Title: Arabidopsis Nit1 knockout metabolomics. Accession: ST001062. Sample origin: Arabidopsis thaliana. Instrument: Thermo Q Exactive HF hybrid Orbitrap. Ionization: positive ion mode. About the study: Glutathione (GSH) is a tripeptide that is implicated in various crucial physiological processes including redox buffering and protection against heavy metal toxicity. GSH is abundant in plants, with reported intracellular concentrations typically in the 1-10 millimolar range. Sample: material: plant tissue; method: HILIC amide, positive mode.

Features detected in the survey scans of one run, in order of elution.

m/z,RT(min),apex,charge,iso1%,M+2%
361.104,1.35,7.3e5,1,21,-
71.049,1.35,6.0e5,-,-,-
495.176,1.36,3.0e6,1,26,-
380.161,1.36,2.8e6,-,-,-
512.204,1.36,2.7e6,-,-,-
219.077,1.36,1.6e6,-,-,-
218.121,1.36,1.5e6,-,-,-
289.134,1.36,1.4e6,-,-,-
184.134,1.36,9.9e5,-,-,-
204.106,1.36,9.5e5,-,-,-
92.037,1.36,9.1e5,-,-,-
165.112,1.36,9.0e5,-,-,-
503.122,1.36,8.1e5,-,-,-
422.157,1.36,6.7e5,-,-,-
202.144,1.36,6.4e5,-,-,-
498.188,1.36,6.2e5,-,-,-
129.102,1.36,5.4e5,-,-,-
123.117,1.36,5.4e5,-,-,-
237.087,1.37,3.7e6,1,11,-
142.123,1.37,3.6e6,-,-,-
468.177,1.37,2.2e6,1,22,-
229.155,1.37,2.1e6,-,-,-
190.098,1.37,2.0e6,-,-,-
137.060,1.37,1.9e6,-,-,-
124.112,1.37,1.8e6,-,-,-
334.093,1.37,1.4e6,-,-,-
152.107,1.37,1.3e6,-,-,-
153.091,1.37,1.1e6,-,-,-
394.126,1.37,9.3e5,-,-,-
107.086,1.37,9.1e5,-,-,-
125.096,1.37,8.9e5,-,-,-
96.045,1.37,8.5e5,-,-,-
210.110,1.37,8.3e5,-,-,-
209.081,1.37,5.8e5,-,-,-
176.071,1.37,5.4e5,-,-,-
80.779,1.37,4.1e6,-,-,-
351.155,1.37,4.0e6,1,15,17
80.781,1.37,3.0e6,-,-,-
328.080,1.37,2.3e6,-,-,-
76.523,1.37,2.1e6,-,-,-
76.524,1.37,1.6e6,-,-,-
182.081,1.37,1.3e6,-,-,-
333.134,1.37,1.1e6,-,-,-
303.123,1.37,8.3e5,-,-,-
738.508,1.37,5.5e5,-,-,-
86.060,1.38,3.1e6,-,-,-
335.100,1.38,2.9e6,-,-,-
156.102,1.38,2.8e6,-,-,-
148.025,1.38,2.7e6,-,-,-
358.090,1.38,2.2e6,1,16,-
174.113,1.38,1.7e6,-,-,-
320.140,1.38,1.3e6,-,-,-
84.025,1.38,1.3e6,-,-,-
364.114,1.38,1.1e6,1,16,-
84.027,1.38,1.1e6,-,-,-
219.059,1.38,9.7e5,-,-,-
88.282,1.38,8.7e5,-,-,-
88.283,1.38,7.8e5,-,-,-
253.064,1.38,7.4e5,-,-,-
128.107,1.38,6.8e5,-,-,-
688.236,1.39,2.4e6,-,-,-
60.045,1.39,1.3e6,-,-,-
386.109,1.40,2.1e6,1,15,-
194.067,1.40,1.7e6,-,-,-
358.223,1.40,1.5e6,1,18,-
122.097,1.40,9.3e5,-,-,-
540.180,1.40,9.3e5,-,-,-
176.074,1.40,8.8e5,-,-,-
118.086,1.40,5.9e5,1,7,-
451.151,1.40,5.8e5,-,-,-
366.094,1.40,5.7e5,-,-,-
108.081,1.40,5.7e5,-,-,-
162.058,1.40,3.1e6,-,-,-
104.071,1.40,7.3e5,-,-,-
510.170,1.40,5.9e5,-,-,-
539.173,1.40,5.8e5,-,-,-
212.150,1.41,3.7e6,1,7,-
84.045,1.41,7.8e5,-,-,-
133.086,1.41,7.2e5,-,-,-
214.078,1.41,6.7e5,-,-,-
223.054,1.41,5.9e5,-,-,-
593.187,1.42,1.6e6,1,31,-
631.143,1.42,1.3e6,1,35,14
189.048,1.42,1.0e6,-,-,-
63.907,1.42,8.5e5,-,-,-
266.162,1.42,5.5e5,-,-,-
377.157,1.43,3.0e6,1,19,-
207.066,1.43,2.4e6,1,13,-
374.145,1.43,2.0e6,1,17,-
283.175,1.43,1.5e6,1,12,-
615.169,1.43,5.5e5,1,31,-
88.076,1.43,3.6e6,-,-,-
151.097,1.44,1.1e6,-,-,-
88.076,1.46,3.7e6,-,-,-
214.101,1.46,6.1e5,-,-,-
266.150,1.47,2.0e6,1,13,-
72.045,1.47,8.4e5,-,-,-
89.060,1.47,1.7e6,-,-,-
279.138,1.47,1.4e6,1,13,-
189.053,1.47,9.9e5,-,-,-
133.086,1.47,9.7e5,-,-,-
77.039,1.47,5.9e5,-,-,-
149.075,1.48,1.1e6,-,-,-
147.063,1.48,1.1e6,-,-,-
161.047,1.48,5.6e5,-,-,-
463.159,1.49,4.3e6,1,22,5
88.076,1.49,4.1e6,-,-,-
388.255,1.49,3.1e6,1,17,-
162.055,1.49,2.7e6,1,12,-
441.177,1.49,2.6e6,1,20,-
479.133,1.49,1.7e6,1,27,5
222.090,1.49,1.5e6,-,-,-
332.332,1.49,5.4e5,-,-,-
433.149,1.50,2.1e6,1,15,-
400.107,1.50,1.9e6,1,23,-
128.050,1.50,1.0e6,1,8,-
132.045,1.50,5.6e5,-,-,-
194.031,1.51,2.5e6,1,9,-
118.065,1.51,2.4e6,-,-,-
192.079,1.51,1.1e6,-,-,-
214.101,1.51,5.4e5,-,-,-
403.138,1.52,1.2e6,1,23,-
304.300,1.53,1.0e6,1,23,-
236.140,1.53,8.5e5,1,17,-
160.079,1.53,6.1e5,-,-,-
432.281,1.53,2.0e6,1,21,-
118.086,1.53,1.4e6,1,9,-
130.159,1.54,2.0e6,-,-,-
760.513,1.54,1.8e6,1,43,-
571.473,1.54,1.8e6,1,42,-
476.307,1.54,1.1e6,1,20,-
762.528,1.54,8.6e5,1,40,-
573.489,1.54,7.9e5,1,51,-
130.050,1.57,1.2e6,-,-,-
209.092,1.57,7.4e5,1,10,-
92.037,1.57,1.2e6,-,-,-
123.055,1.59,1.7e6,-,-,-
258.093,1.59,1.2e6,1,9,11
265.195,1.59,1.0e6,1,14,-
242.119,1.59,8.4e5,1,9,-
214.102,1.60,5.8e5,-,-,-
102.037,1.61,1.1e6,-,-,-
227.032,1.61,1.1e6,1,11,7
189.095,1.61,9.4e5,1,10,-
174.113,1.61,8.7e5,-,-,-
85.065,1.61,5.6e5,-,-,-
195.123,1.61,1.9e6,1,9,-
206.103,1.61,1.8e6,1,9,-
189.076,1.61,5.7e5,1,5,-
218.121,1.62,7.4e5,1,14,-
88.076,1.63,3.6e6,-,-,-
130.065,1.63,1.4e6,-,-,-
61.040,1.63,1.0e6,-,-,-
170.118,1.64,4.3e6,-,-,-
118.065,1.64,1.7e6,-,-,-
306.098,1.65,4.1e6,1,16,-
219.059,1.65,2.0e6,1,11,6
344.054,1.65,1.7e6,1,17,7
121.040,1.65,9.8e5,-,-,-
122.097,1.65,7.9e5,1,12,-
538.165,1.66,2.1e6,1,33,-
121.966,1.66,8.6e5,-,-,-
419.068,1.66,8.4e5,1,20,12
256.264,1.66,5.3e5,1,14,-
104.071,1.67,1.5e6,-,-,-
239.149,1.67,7.9e5,1,11,-
103.956,1.67,3.2e6,-,-,-
105.954,1.67,1.2e6,-,-,-
123.965,1.67,9.7e5,-,-,-
256.176,1.67,6.0e5,1,9,-
103.956,1.68,2.3e6,-,-,-
74.097,1.68,7.3e5,-,-,-
187.144,1.68,5.7e5,-,-,-
130.050,1.69,1.3e6,-,-,-
61.040,1.70,1.0e6,-,-,-
151.079,1.70,6.4e5,1,7,-
258.280,1.70,5.7e5,-,-,-
214.102,1.70,5.5e5,-,-,-
353.135,1.71,3.5e6,1,15,-
118.065,1.71,1.8e6,1,12,-
374.064,1.71,1.7e6,1,17,6
199.189,1.71,1.3e6,-,-,-
160.076,1.71,9.8e5,1,14,-
300.202,1.71,6.3e5,-,-,-
387.123,1.71,5.3e5,-,-,-
88.076,1.71,3.7e6,-,-,-
408.052,1.71,1.2e6,1,21,10
392.078,1.71,6.9e5,-,-,-
399.151,1.73,8.3e5,1,17,-
214.080,1.74,6.3e5,-,-,-
207.077,1.74,5.3e5,-,-,-
228.233,1.75,7.0e5,1,12,-
213.064,1.76,9.8e5,1,12,-
344.228,1.76,5.6e5,1,15,-
238.100,1.77,4.9e6,1,13,30
214.253,1.77,3.7e6,1,14,-
146.060,1.77,2.0e6,1,11,-
360.049,1.77,2.0e6,1,17,6
508.154,1.77,1.7e6,-,-,-
259.048,1.77,1.5e6,1,8,6
